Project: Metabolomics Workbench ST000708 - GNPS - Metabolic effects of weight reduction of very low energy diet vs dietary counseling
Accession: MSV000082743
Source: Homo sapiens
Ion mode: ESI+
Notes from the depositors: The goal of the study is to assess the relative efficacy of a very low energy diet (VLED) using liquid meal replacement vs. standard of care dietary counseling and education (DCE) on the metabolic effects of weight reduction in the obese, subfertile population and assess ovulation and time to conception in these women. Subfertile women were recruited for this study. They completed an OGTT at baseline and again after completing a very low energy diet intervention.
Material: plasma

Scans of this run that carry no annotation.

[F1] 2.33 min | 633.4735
616.1779	100
573.4156	74
633.4713	12
453.1850	7
557.1647	7
498.1582	4
573.1483	4
571.1902	4

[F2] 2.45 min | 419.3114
419.3155	100
149.0230	73
298.9523	13
293.1744	11
71.0876	11
127.1474	8
298.9398	8
85.1021	8
275.1614	6
298.9779	6
336.1542	4
57.0733	4
210.9538	3
192.9447	3
256.9959	3
167.0267	2

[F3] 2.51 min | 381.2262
321.2098	100
172.9430	18
260.9562	12
216.9415	8
214.9911	4
276.9872	4
154.9287	3
200.9757	3

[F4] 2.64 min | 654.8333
638.3070	100
637.3029	61
582.2436	33
581.2405	30
525.1778	8
526.1822	7
337.0224	3

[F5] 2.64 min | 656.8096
639.3133	100
637.3047	93
640.3138	48
583.2489	37
581.2435	33
656.8077	25
584.2569	17
582.2460	12
654.3259	12
527.1868	11
638.3139	7
525.1747	6
616.1765	5
528.1923	5
648.2964	3
525.1981	3

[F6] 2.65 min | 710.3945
710.3919	100
650.1414	38
74.0974	11
637.3027	4
525.1719	3
581.2442	3
650.0878	2
637.3262	1
525.4222	1

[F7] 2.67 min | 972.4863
637.3040	100
654.3290	27
972.4803	17
581.2418	16
638.3079	11

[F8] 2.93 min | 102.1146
60.0471	100
60.0834	12

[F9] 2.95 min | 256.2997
256.3002	100
239.1370	27
163.0746	20
154.9769	15
113.9504	12
127.0859	11
105.0345	9
214.1547	5
85.0420	3
197.0922	3
84.0829	3
59.0519	3
195.9524	2
215.0326	2
170.0782	2
196.0052	2
57.0741	2
214.1220	2

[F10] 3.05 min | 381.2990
381.2981	100
172.9420	24
260.9576	18
214.9896	10
154.9332	6
320.9844	4
258.9819	3
216.9329	3
200.9736	3
216.9853	2
216.9489	2
261.0319	2
172.9791	2
260.9209	2
102.1286	1
233.0050	1
214.9523	1
321.0142	1

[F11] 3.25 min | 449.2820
367.2843	100
449.2876	60
389.2585	34
59.0632	21
389.2446	13
315.2269	5

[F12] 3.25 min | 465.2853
405.2332	100
323.2196	33
405.2812	6
430.2686	4
405.1773	4

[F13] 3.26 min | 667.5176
667.5110	100
323.2252	26
309.2142	23
607.4959	20
383.2428	3
323.2540	2
649.5154	2
309.2408	1

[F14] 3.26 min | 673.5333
329.2426	100
673.5392	55
613.5016	33
367.2835	21
389.2668	8
631.5446	6

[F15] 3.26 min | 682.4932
664.4818	100
622.1745	65
664.5091	33
324.1755	31
327.3049	23
608.4247	21
338.1913	16
338.2069	16
103.0896	9

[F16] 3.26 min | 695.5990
351.3074	100
695.6006	33
580.5298	6

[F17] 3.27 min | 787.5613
443.2741	100
727.5405	73
667.5020	44
607.4885	39
727.4907	36
787.5562	31
309.2221	20
443.2554	19
727.4274	18
443.2966	14
309.2004	12
184.0729	9
635.4725	8
727.4483	6

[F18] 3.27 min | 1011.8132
667.5199	100
1011.7984	71
951.6829	19
929.7100	15
667.5589	13
727.5206	10
1011.8267	9
951.7268	9
727.4539	8
309.2102	5

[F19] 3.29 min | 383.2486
323.2251	100
383.2499	22

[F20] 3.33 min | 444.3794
324.2290	100
444.3814	48
384.2424	45
427.3091	32
427.3807	18
59.0612	18
315.2521	16
310.2023	14
209.1150	13
185.1187	13
121.0654	12
323.2234	10
59.0736	10
310.2206	9
399.2489	8
315.1769	7
309.2198	7
427.2992	6

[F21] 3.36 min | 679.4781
679.4763	100
619.1853	38
100.1122	11
618.1734	7
617.1711	4
559.1880	3
83.0864	2
184.0691	2
560.1697	2
619.2352	2
618.2242	1
560.1597	1
185.0691	1

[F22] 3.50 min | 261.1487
98.9764	100
160.0321	31
158.9960	24
159.0321	22
99.9799	21
141.0001	20
139.9998	18
201.0119	13
159.9993	11
201.0550	10
244.1526	9
201.0201	8
200.0257	8
54.9877	7
219.1139	7
201.0988	7
101.9489	6
244.2073	5

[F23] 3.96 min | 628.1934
371.1013	100
355.0693	88
628.1940	67
445.1191	27
223.0624	23
266.9990	21
281.0516	20
341.0178	19
429.0887	15
297.0822	8
593.1592	7
207.0316	7
611.1653	5

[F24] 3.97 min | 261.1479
98.9760	100
160.0357	30
159.9950	26
159.0349	24
99.9819	21
140.0005	16
141.0082	13
220.0983	13
201.0667	12
219.0903	10
200.9083	10
201.0504	6
140.9682	6
158.9974	5
140.0146	5
99.9721	5
226.1775	4
200.9423	4

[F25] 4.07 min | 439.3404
439.3373	100
351.3235	36
275.0135	33
351.3398	29
361.3016	25
404.2328	20
379.0555	19
333.3152	18
318.9796	18
272.9984	16
317.3337	13
256.9567	12
239.1461	11
111.0758	10
379.1984	10
214.9679	7
189.1656	7
333.3004	6

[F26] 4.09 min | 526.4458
88.1124	100
327.1975	41
509.3323	19
509.3831	18
406.2245	17
177.1139	8
135.0754	7
133.0832	7
100.1162	4
381.2970	4
102.1294	3

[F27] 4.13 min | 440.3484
440.3440	100
423.3466	83
303.2863	67
259.9381	27
423.2329	20
307.2256	20
237.1500	15
423.1819	14
251.1617	11
256.9727	11
319.9969	10
405.2894	9
88.1153	9
405.3657	9
423.2592	8
100.1137	8
380.0153	7
335.2541	7

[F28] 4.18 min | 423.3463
214.9902	100
303.0024	31
405.3431	28
301.0271	23
324.3262	23
363.1857	20
340.1819	18
363.0277	18
154.9326	18
362.9872	16
258.9872	14
340.1480	13
319.0388	12
302.9615	12
214.9556	12
302.9730	11
156.9493	11
257.0400	11

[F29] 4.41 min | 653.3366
653.3345	100
616.1755	11
447.1668	9
597.2737	7
283.1121	7
615.1639	5
593.2404	4
413.2622	3
413.2793	3
339.1769	3
262.9829	3
447.1875	2
557.1818	2
597.3245	2
229.1039	2
556.1379	2
597.2513	2
339.1956	2

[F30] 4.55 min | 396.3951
59.0625	100
396.3950	78
338.3504	37
303.3007	5
351.3426	4
321.3163	4
225.2243	4
